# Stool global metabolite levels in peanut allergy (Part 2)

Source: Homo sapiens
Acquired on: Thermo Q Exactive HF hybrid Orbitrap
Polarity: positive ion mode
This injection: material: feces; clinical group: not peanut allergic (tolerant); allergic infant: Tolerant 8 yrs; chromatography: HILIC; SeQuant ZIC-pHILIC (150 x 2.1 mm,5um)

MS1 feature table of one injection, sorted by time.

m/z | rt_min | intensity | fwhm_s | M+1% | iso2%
242.139 | 5.35 | 1.2e5 | 47 | - | -
181.061 | 5.35 | 1.1e5 | 32 | - | -
347.241 | 5.37 | 3.2e5 | 17 | - | -
234.086 | 5.37 | 1.4e5 | 15 | - | -
247.155 | 5.37 | 1.2e5 | 55 | - | -
174.149 | 5.40 | 2.6e5 | 28 | - | -
283.108 | 5.40 | 2.5e5 | 37 | - | -
192.114 | 5.40 | 2.3e5 | 9 | - | -
252.110 | 5.40 | 1.6e5 | 18 | - | -
208.061 | 5.40 | 1.5e5 | 22 | - | -
309.179 | 5.40 | 1.3e5 | 47 | - | -
364.271 | 5.42 | 6.2e5 | 20 | 26 | -
246.134 | 5.42 | 3.6e5 | 7 | - | -
187.080 | 5.42 | 3.6e5 | 28 | - | -
369.227 | 5.42 | 3.3e5 | 20 | 26 | -
166.087 | 5.42 | 3.2e5 | 24 | - | -
288.143 | 5.42 | 3.1e5 | 36 | - | -
226.071 | 5.42 | 3.1e5 | 17 | - | -
183.077 | 5.42 | 3.0e5 | 34 | - | -
237.099 | 5.42 | 2.9e5 | 16 | - | -
229.155 | 5.42 | 2.9e5 | 24 | - | -
239.140 | 5.42 | 1.8e5 | 16 | - | -
206.085 | 5.42 | 1.8e5 | 23 | - | -
245.150 | 5.42 | 1.7e5 | 17 | - | -
111.045 | 5.42 | 1.6e5 | 50 | - | -
241.083 | 5.42 | 1.5e5 | 16 | - | -
299.170 | 5.42 | 1.5e5 | 28 | - | -
249.169 | 5.42 | 1.4e5 | 25 | - | -
322.203 | 5.42 | 1.4e5 | 43 | - | -
239.104 | 5.42 | 1.2e5 | 23 | - | -
235.108 | 5.42 | 1.1e5 | 32 | - | -
198.076 | 5.44 | 4.2e5 | 59 | - | -
347.244 | 5.44 | 3.7e5 | 16 | 22 | -
227.103 | 5.44 | 3.5e5 | 40 | - | -
158.027 | 5.44 | 2.5e5 | 23 | - | -
132.048 | 5.44 | 2.1e5 | 13 | - | -
183.102 | 5.44 | 2.1e5 | 26 | - | -
296.111 | 5.44 | 1.9e5 | 59 | - | -
166.073 | 5.44 | 1.8e5 | 11 | - | -
267.133 | 5.44 | 1.7e5 | 32 | - | -
